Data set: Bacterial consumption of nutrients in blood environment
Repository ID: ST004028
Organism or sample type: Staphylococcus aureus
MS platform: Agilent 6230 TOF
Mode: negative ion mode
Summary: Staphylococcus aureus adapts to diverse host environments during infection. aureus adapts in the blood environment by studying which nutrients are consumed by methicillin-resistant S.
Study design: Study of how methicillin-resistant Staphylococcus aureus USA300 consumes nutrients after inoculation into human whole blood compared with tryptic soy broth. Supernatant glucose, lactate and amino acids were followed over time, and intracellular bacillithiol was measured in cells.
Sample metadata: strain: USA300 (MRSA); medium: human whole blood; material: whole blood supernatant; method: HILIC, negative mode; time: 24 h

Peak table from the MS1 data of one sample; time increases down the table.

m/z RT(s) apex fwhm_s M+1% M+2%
853.575 244 1.2e4 21 - -
284.965 244 1.2e4 17 - -
255.029 244 9.1e3 11 - -
244.014 244 9.1e3 28 - -
375.183 244 7.9e3 16 - -
288.060 244 7.7e3 9 - -
910.526 244 6.4e3 22 72 -
278.113 245 1.5e4 34 - -
221.903 245 9.0e3 81 - -
162.962 245 8.9e3 22 - -
173.046 245 6.9e3 11 - -
225.060 245 6.8e3 8 - -
976.506 245 6.5e3 22 62 -
1022.484 246 1.1e4 19 - -
876.500 246 8.6e3 20 - -
339.051 246 8.5e3 7 - -
164.835 246 7.9e3 58 - -
393.099 246 6.0e3 5 - -
962.525 247 1.1e4 19 66 -
252.016 247 1.1e4 29 - -
936.493 247 1.1e4 17 54 -
375.187 247 8.8e3 22 - -
894.545 248 2.8e4 17 51 -
282.986 248 2.3e4 16 - -
162.838 248 2.0e4 56 - -
348.168 248 1.8e4 30 - -
884.517 248 1.7e4 16 48 -
391.102 248 1.7e4 14 - -
843.546 248 1.3e4 22 - -
401.128 248 6.5e3 6 - -
978.513 248 6.0e3 24 69 -
878.532 249 2.3e4 18 52 -
291.933 249 1.6e4 8 - -
270.941 249 1.2e4 6 - -
285.042 249 1.1e4 7 - -
946.515 249 8.4e3 20 51 -
202.099 249 7.9e3 9 - -
874.489 249 7.1e3 18 - -
277.070 249 6.9e3 12 - -
418.119 249 6.6e3 15 - -
489.126 249 6.4e3 63 - -
549.165 249 5.8e3 14 - -
264.940 250 1.3e4 16 - -
952.504 250 8.4e3 24 54 76
401.132 250 6.3e3 10 - -
503.147 250 6.1e3 29 - -
222.049 251 2.7e4 48 - -
293.914 251 2.0e4 8 - -
360.987 251 1.5e4 16 - -
258.025 251 1.3e4 14 - -
539.138 251 1.2e4 14 - -
285.038 251 1.2e4 10 - -
148.968 251 1.0e4 61 - -
277.908 251 9.6e3 28 - -
844.552 251 9.1e3 27 65 -
286.944 251 8.7e3 13 - -
137.005 251 8.6e3 7 - -
391.177 251 8.3e3 17 - -
801.553 251 7.7e3 19 - -
366.155 251 6.7e3 16 - -
998.487 251 6.1e3 28 - -
471.135 251 5.9e3 34 - -
187.007 252 8.2e3 22 - -
296.976 252 7.0e3 19 - -
224.515 252 6.4e3 8 - -
1023.496 252 6.3e3 19 71 -
245.033 252 6.3e3 36 - -
364.162 253 1.1e4 34 - -
242.042 253 9.0e3 9 - -
328.186 254 1.4e4 13 - -
800.542 254 1.2e4 22 - -
325.115 254 1.0e4 7 - -
880.547 254 1.0e4 26 - -
855.592 254 6.8e3 17 - -
238.080 254 6.3e3 6 - -
280.099 254 5.8e3 7 - -
256.934 255 2.3e4 33 - -
220.956 255 1.5e4 33 - -
886.525 255 1.3e4 25 - -
224.046 255 1.1e4 26 - -
820.548 255 1.0e4 29 - -
135.025 255 9.7e3 31 - -
255.028 255 9.0e3 8 - -
279.077 255 8.0e3 22 - -
383.136 255 5.9e3 26 - -
896.560 256 1.4e4 23 47 -
204.975 256 1.3e4 21 - -
230.003 256 1.1e4 9 - -
350.901 256 5.9e3 10 - -
1037.991 257 1.0e4 10 - -
132.012 257 5.8e3 7 - -
293.918 258 1.9e4 8 - -
819.543 258 1.5e4 28 - -
216.024 258 9.9e3 37 - -
159.064 258 9.8e3 48 - -
553.149 258 7.8e3 12 - -
202.102 258 7.7e3 10 - -
331.959 258 7.7e3 27 - -
147.972 258 7.5e3 69 - -
231.987 258 7.1e3 8 - -
207.008 258 6.8e3 15 - -
912.516 258 6.2e3 6 - -
358.197 259 1.4e4 8 - -
329.962 259 9.8e3 30 - -
830.584 259 8.8e3 36 - -
257.046 259 6.9e3 33 - -
458.992 260 8.7e3 8 - -
243.032 260 8.4e3 24 - -
302.069 260 7.5e3 21 - -
329.082 260 6.9e3 16 - -
887.531 260 6.8e3 26 - -
89.024 261 1.9e4 70 - -
164.956 261 1.8e4 101 - -
190.069 261 1.4e4 17 - -
99.970 261 9.5e3 64 - -
295.904 261 8.5e3 9 - -
101.967 261 7.1e3 61 - -
188.091 261 6.5e3 14 - -
350.158 261 6.1e3 6 - -
309.990 262 1.1e4 26 - -
284.969 262 1.0e4 15 - -
275.939 263 2.2e4 20 - -
240.933 263 1.0e4 14 - -
270.054 263 1.0e4 39 - -
338.909 263 9.9e3 41 - -
236.017 263 9.2e3 8 - -
171.061 263 8.5e3 25 - -
230.006 263 8.0e3 14 - -
928.506 263 8.0e3 25 58 -
861.521 263 7.1e3 23 - -
862.520 263 6.7e3 24 - -
922.535 263 6.2e3 20 - -
379.150 263 6.0e3 7 - -
854.557 264 1.8e4 22 50 -
871.551 264 1.6e4 24 - -
111.868 264 1.2e4 17 - -
938.529 264 1.2e4 23 69 -
116.929 264 1.1e4 24 - -
912.501 264 7.0e3 9 - -
1094.475 265 1.8e4 10 60 26
1116.458 265 1.3e4 10 51 -
301.072 265 1.3e4 66 - -
195.937 265 1.3e4 15 - -
1138.438 265 8.1e3 11 61 -
232.943 265 8.1e3 22 - -
117.018 265 7.6e3 118 - -
1006.519 265 6.4e3 19 - -
209.936 265 6.1e3 7 - -
300.065 266 1.8e4 48 - -
160.960 266 1.5e4 41 - -
870.546 267 3.0e4 22 - -
235.959 267 1.8e4 30 - -
104.954 267 1.1e4 74 - -
295.900 267 9.8e3 7 - -
1022.505 267 9.2e3 10 - -
337.925 267 6.4e3 28 - -
102.957 268 2.8e4 85 - -
209.988 268 2.1e4 9 - -
860.517 268 1.4e4 23 - -
186.003 268 1.3e4 52 - -
162.957 268 8.1e3 12 - -
432.890 268 7.8e3 23 - -
805.572 268 6.9e3 28 - -
416.894 268 6.1e3 22 - -
127.987 268 6.0e3 66 - -
336.924 269 3.3e4 50 23 -
143.981 269 2.9e4 99 - -
252.020 269 1.1e4 22 - -
116.927 269 1.1e4 20 - -
270.052 269 1.1e4 26 - -
374.896 269 7.4e3 18 - -
173.023 269 7.3e3 8 - -
158.989 270 2.3e4 164 - -
275.942 270 2.3e4 14 - -
355.916 270 1.4e4 58 - -
255.030 270 1.3e4 17 - -
172.948 270 6.1e3 15 - -
226.048 270 6.1e3 6 - -
271.954 270 5.9e3 15 - -
268.017 271 1.7e4 15 - -
301.069 271 1.2e4 7 - -
350.916 271 1.0e4 14 - -
279.075 271 9.6e3 10 - -
223.044 271 9.4e3 20 - -
248.044 271 8.7e3 32 - -
872.557 271 6.1e3 30 - -
269.007 272 1.4e4 8 - -
293.930 273 2.3e4 12 - -
302.925 273 6.7e3 19 - -
519.163 273 6.7e3 9 - -
373.909 273 6.4e3 18 - -
124.983 274 1.3e4 9 - -
279.073 274 1.0e4 10 - -
362.965 274 7.6e3 17 - -
763.189 275 2.7e4 12 26 -
327.035 275 1.4e4 14 - -
289.946 275 1.3e4 17 - -
303.013 275 1.0e4 4 - -
378.999 275 8.1e3 6 - -
905.145 275 6.3e3 9 - -
733.202 275 6.0e3 8 - -
969.227 275 5.9e3 4 - -
316.939 275 5.8e3 9 - -
379.149 275 5.8e3 8 - -
728.209 276 1.8e4 11 36 -
847.192 276 1.7e4 10 44 -
759.149 276 1.1e4 12 35 75
837.164 276 1.0e4 12 - -
821.148 276 8.8e3 12 - -
831.175 276 8.4e3 11 - -
853.155 276 6.7e3 9 - -
208.953 277 2.6e4 8 - -
769.178 277 2.5e4 11 34 43
204.972 277 1.2e4 25 - -
174.980 277 8.1e3 9 - -
306.027 277 6.7e3 17 - -
377.085 278 8.1e3 15 - -
133.943 278 7.4e3 6 - -
257.043 278 6.3e3 9 - -
362.101 279 3.3e4 17 28 34
440.116 279 1.0e4 14 - -
308.097 280 1.8e4 9 - -
371.914 280 1.3e4 25 - -
373.095 280 8.5e3 9 - -
351.056 280 8.5e3 25 - -
88.004 280 8.4e3 70 - -
318.922 280 8.0e3 4 - -
929.288 280 7.7e3 8 - -
389.121 281 1.9e4 15 38 -
124.985 281 1.4e4 13 - -
174.015 281 1.4e4 7 - -
353.040 281 1.3e4 8 - -
240.936 281 1.1e4 11 - -
341.051 281 1.0e4 9 - -
299.926 281 1.0e4 32 - -
348.072 281 8.6e3 8 - -
951.271 281 8.5e3 7 - -
343.009 281 8.0e3 7 - -
136.884 282 2.8e4 22 - -
217.011 282 2.6e4 5 - -
200.029 282 2.3e4 20 - -
285.051 282 2.2e4 8 - -
326.065 282 2.0e4 5 - -
361.044 282 1.8e4 7 - -
230.006 282 1.4e4 4 - -
346.074 282 1.3e4 11 - -
225.012 282 1.1e4 9 - -
383.034 282 9.7e3 5 - -
401.113 282 8.9e3 9 - -
286.138 282 8.4e3 13 - -
571.114 282 7.7e3 4 - -
310.096 282 7.6e3 11 - -
111.015 282 7.2e3 6 - -
798.250 282 5.8e3 5 - -
405.015 282 5.8e3 7 - -
280.101 283 2.0e4 14 - -
762.473 283 1.9e4 18 54 -
461.214 283 1.8e4 28 - -
238.932 283 1.4e4 18 - -
198.927 283 1.2e4 6 - -
264.941 283 1.2e4 10 - -
245.112 283 1.0e4 5 - -
174.075 283 9.8e3 6 - -
246.024 283 9.6e3 7 - -
278.119 283 8.1e3 9 - -
418.093 283 7.7e3 6 - -
88.039 283 7.1e3 8 - -
302.131 283 6.4e3 6 - -
314.099 284 2.5e4 5 - -
261.074 284 2.3e4 7 - -
316.089 284 2.0e4 11 - -
252.022 284 1.2e4 24 - -
488.230 284 1.1e4 8 - -
539.139 284 1.0e4 10 - -
259.126 284 8.9e3 48 - -
393.155 284 6.6e3 9 - -
345.004 284 6.5e3 10 - -
286.952 285 2.9e4 25 - -
275.086 285 2.8e4 4 - -
224.950 285 2.3e4 67 - -
176.043 285 1.7e4 102 - -
425.237 285 1.4e4 9 - -
219.065 285 9.6e3 10 - -
90.136 285 8.3e3 14 - -
512.269 285 7.3e3 5 - -
379.156 285 6.6e3 11 - -
222.951 286 2.2e4 44 - -
137.032 286 1.9e4 30 - -
271.071 286 1.6e4 6 - -
170.945 286 1.6e4 8 - -
164.070 286 1.5e4 9 - -
517.253 286 1.0e4 9 - -
1037.993 286 9.2e3 10 - -
545.280 286 8.0e3 6 - -
629.383 286 7.0e3 13 - -
206.959 287 3.1e4 11 - -
172.021 287 2.7e4 7 - -
173.091 287 2.5e4 6 - -
295.050 287 2.4e4 11 - -
160.954 287 2.0e4 8 - -
318.116 287 1.9e4 8 27 -
677.543 287 1.5e4 9 43 -
309.071 287 1.3e4 5 - -
187.107 287 1.1e4 6 - -
175.050 287 9.0e3 10 - -
295.126 287 7.1e3 6 - -
266.933 287 6.9e3 4 - -
162.956 287 6.1e3 8 - -
262.056 288 2.2e4 9 - -
294.129 288 2.1e4 7 - -
284.018 288 1.8e4 5 - -
239.042 288 1.8e4 8 - -
279.071 288 1.6e4 9 - -
232.058 288 1.6e4 9 - -
320.129 288 1.4e4 5 - -
216.026 288 1.2e4 11 - -
283.090 288 8.9e3 6 - -
66.000 288 8.1e3 13 - -
242.099 288 6.2e3 13 - -
398.096 288 5.9e3 5 - -
241.079 288 5.9e3 10 - -
151.050 289 2.6e4 15 - -
138.019 289 1.5e4 14 - -
155.055 289 1.2e4 7 - -
177.064 289 1.0e4 12 - -
306.919 289 9.7e3 21 - -
374.905 289 9.0e3 58 - -
250.127 289 7.8e3 10 - -
188.970 289 7.5e3 6 - -
184.058 289 5.9e3 11 - -
233.947 290 2.3e4 6 - -
158.056 290 9.0e3 10 - -
362.946 290 6.6e3 4 - -
231.944 291 2.9e4 11 23 -
442.893 291 1.2e4 121 - -
242.017 291 6.7e3 8 - -
605.142 291 6.6e3 21 - -
493.017 291 6.4e3 22 - -
639.984 291 6.0e3 14 - -
132.922 292 2.7e4 18 - -
216.933 292 2.3e4 25 - -
57.976 292 9.0e3 45 - -
251.094 292 7.5e3 6 - -
211.081 292 7.3e3 12 - -
204.087 292 6.2e3 16 - -
218.937 293 1.8e4 21 - -
316.016 294 9.4e3 10 - -
182.987 294 7.0e3 18 - -
404.266 294 5.9e3 23 - -
510.880 295 1.4e4 114 - -
1038.812 299 7.5e3 4 - -
1035.807 300 6.3e3 13 - -
549.079 302 9.3e3 19 - -
1021.657 303 9.4e3 12 - -
623.416 303 6.9e3 9 - -
1038.012 306 7.3e3 12 - -
316.013 308 1.0e4 6 - -
962.826 311 2.6e4 90 - -
929.334 311 1.1e4 42 107 -
622.890 312 2.8e4 95 17 -
1166.789 312 2.0e4 87 - -
1174.780 312 1.1e4 43 59 30
725.374 312 1.1e4 91 - -
997.823 312 1.0e4 44 39 -
1099.303 312 1.0e4 42 - -
895.342 312 9.9e3 94 65 -
1167.291 312 8.3e3 42 - -
658.889 312 7.2e3 106 - -
1031.816 312 6.7e3 52 - -
894.839 313 2.8e4 90 23 -
881.841 313 7.0e3 48 - -
1037.997 313 6.8e3 30 - -
554.903 315 7.6e3 97 - -
746.486 316 1.7e4 44 - -
827.354 316 1.0e4 90 - -
1093.791 316 9.6e3 47 - -
1119.787 316 7.4e3 34 - -
726.877 316 6.6e3 95 - -
1042.150 317 7.1e3 25 - -
758.865 318 3.2e4 92 - -
1065.308 318 9.1e3 45 113 -
1030.814 319 2.4e4 89 - -
1098.801 319 2.2e4 88 - -
1133.294 319 1.0e4 42 - -
1031.317 319 1.0e4 89 - -
1187.785 319 7.4e3 47 51 -
1087.478 319 7.4e3 30 - -
1019.492 319 7.0e3 39 - -
951.505 319 5.8e3 30 - -
1021.636 320 9.9e3 27 - -
1110.136 320 6.5e3 28 - -
250.961 320 6.1e3 7 - -
691.881 321 6.0e3 85 - -
826.852 322 2.9e4 93 - -
725.874 322 1.7e4 97 - -
861.849 323 1.2e4 94 - -
590.901 323 7.4e3 103 - -
1155.463 324 7.7e3 30 - -
793.361 325 1.1e4 91 136 -
657.387 325 9.3e3 95 - -
